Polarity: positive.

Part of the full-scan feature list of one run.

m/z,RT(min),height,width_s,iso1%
161.127,7.58,6.2e0,5,-
507.364,7.59,3.0e1,5,-
348.274,7.59,2.2e1,3,-
167.145,7.59,1.8e1,4,-
115.965,7.59,1.6e1,8,-
736.366,7.59,7.2e0,5,-
267.069,7.59,3.5e1,8,-
367.156,7.59,3.0e1,4,-
133.101,7.59,2.3e1,4,-
308.095,7.59,2.2e1,5,-
683.456,7.59,1.9e1,4,-
179.142,7.59,1.5e1,3,-
107.087,7.59,1.1e1,4,-
354.239,7.60,5.4e1,4,-
685.449,7.60,4.5e1,5,-
386.163,7.60,2.3e1,4,-
596.289,7.60,1.4e1,3,-
154.998,7.61,1.8e1,4,-
1097.540,7.61,1.7e1,4,-
177.125,7.62,4.2e1,4,-
135.114,7.62,2.1e1,6,-
376.300,7.63,4.7e1,5,-
387.168,7.63,4.7e1,7,-
362.293,7.63,4.1e1,6,-
283.109,7.63,1.2e1,4,-
114.966,7.63,1.2e1,5,-
151.108,7.63,1.0e1,4,-
111.981,7.64,2.1e1,4,-
600.313,7.66,1.1e1,6,-
112.958,7.67,1.4e1,4,-
169.981,7.68,2.1e1,4,-
119.087,7.70,2.5e1,7,-
135.117,7.70,2.0e1,3,-
121.103,7.70,1.5e1,4,-
130.008,7.70,1.2e1,7,-
156.967,7.70,9.4e0,4,-
369.004,7.70,6.3e0,4,-
237.146,7.70,1.7e1,4,-
102.093,7.70,1.4e1,6,-
105.070,7.70,1.0e1,4,-
